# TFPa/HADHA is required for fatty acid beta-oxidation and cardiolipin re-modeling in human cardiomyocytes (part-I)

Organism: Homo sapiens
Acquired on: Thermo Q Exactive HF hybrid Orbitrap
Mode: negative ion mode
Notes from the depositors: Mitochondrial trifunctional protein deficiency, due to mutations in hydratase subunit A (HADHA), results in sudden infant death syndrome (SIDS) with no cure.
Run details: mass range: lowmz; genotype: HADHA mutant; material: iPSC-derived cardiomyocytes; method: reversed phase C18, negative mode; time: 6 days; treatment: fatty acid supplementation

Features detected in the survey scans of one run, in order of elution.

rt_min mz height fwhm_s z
4.18 393.295 2.5e5 9 -
4.18 339.327 2.4e5 3 -
4.18 103.043 2.2e5 3 -
4.18 298.130 2.0e5 8 -
4.18 141.052 2.0e5 3 -
4.18 188.971 1.9e5 5 -
4.18 672.416 1.8e5 3 1
4.18 359.154 1.7e5 3 -
4.18 648.372 1.6e5 6 -
4.18 276.992 1.6e5 2 -
4.18 411.194 1.5e5 3 -
4.18 157.970 1.5e5 3 -
4.18 311.296 1.5e5 3 -
4.18 383.175 1.5e5 3 -
4.18 397.178 1.4e5 2 -
4.18 675.391 1.4e5 9 -
4.18 472.240 1.4e5 2 -
4.18 559.308 1.4e5 3 -
4.18 451.416 1.4e5 3 -
4.18 116.920 1.3e5 2 -
4.18 405.304 1.3e5 3 -
4.18 561.305 1.3e5 4 -
4.18 171.138 1.3e5 4 -
4.18 223.984 1.2e5 3 -
4.18 867.540 1.2e5 4 -
4.18 103.155 1.2e5 3 -
4.19 930.353 8.4e5 3 1
4.19 119.946 4.4e5 3 -
4.19 766.504 2.4e5 3 -
4.19 143.990 1.5e5 2 -
4.19 379.269 1.4e5 3 -
4.19 161.046 1.3e5 3 -
4.19 612.394 1.3e5 2 -
4.19 108.019 1.2e5 9 -
4.20 114.935 2.1e5 4 -
4.20 771.520 5.1e5 5 1
4.20 871.535 4.5e5 3 1
4.20 843.540 4.2e5 3 1
4.20 586.328 1.7e5 7 -
4.20 297.244 1.3e5 5 -
4.21 451.311 1.7e5 2 -
4.22 1179.739 6.5e5 4 1
4.22 212.015 6.2e5 4 -
4.22 136.891 3.3e5 5 -
4.22 461.116 1.7e5 3 -
4.23 212.926 2.1e5 4 -
4.23 533.156 1.3e5 3 -
4.24 873.461 7.5e5 3 1
4.24 359.154 1.3e5 3 -
4.24 415.307 1.3e5 3 -
4.25 855.538 9.1e5 4 1
4.25 344.135 7.3e5 34 -
4.25 450.315 7.2e5 11 -
4.25 115.919 6.4e5 8 -
4.25 762.530 5.4e5 7 -
4.25 193.384 4.5e5 3 -
4.25 212.059 4.3e5 19 -
4.25 841.522 3.9e5 3 1
4.25 493.360 3.1e5 11 -
4.25 831.494 3.0e5 5 1
4.25 193.389 2.3e5 4 -
4.25 193.635 1.8e5 3 -
4.25 937.542 1.6e5 3 -
4.26 792.520 2.1e5 4 1
4.26 114.935 2.0e5 2 -
4.26 171.067 1.7e5 5 -
4.26 743.141 1.5e5 2 -
4.26 858.513 1.4e5 3 -
4.26 135.894 1.3e5 2 -
4.27 811.552 3.6e5 3 -
4.27 142.019 2.5e5 75 -
4.27 833.522 2.2e5 3 -
4.28 146.965 5.1e5 5 -
4.28 114.935 2.1e5 5 -
4.28 119.946 1.3e5 2 -
4.29 417.338 2.3e5 3 1
4.29 895.572 1.6e5 3 1
4.30 109.039 3.6e5 44 -
4.30 212.129 7.8e5 3 -
4.30 212.015 6.6e5 5 -
4.30 941.538 3.3e5 3 1
4.30 763.534 2.6e5 6 -
4.30 849.567 1.3e5 5 -
4.31 141.000 4.4e5 3 -
4.31 208.353 1.5e5 12 -
4.31 675.391 1.4e5 5 -
4.32 118.040 4.7e5 30 -
4.32 211.227 2.2e5 3 -
4.32 212.927 2.0e5 6 -
4.32 508.350 1.8e5 10 1
4.33 909.551 5.2e5 4 1
4.33 481.331 1.4e5 10 1
4.33 212.100 1.4e5 7 -
4.33 747.567 3.1e5 3 1
4.33 123.055 1.3e5 12 -
4.35 212.133 7.7e5 3 1
4.35 695.466 1.2e5 3 1
4.36 788.546 1.0e6 4 1
4.36 823.552 3.5e5 4 -
4.36 824.550 3.3e5 5 -
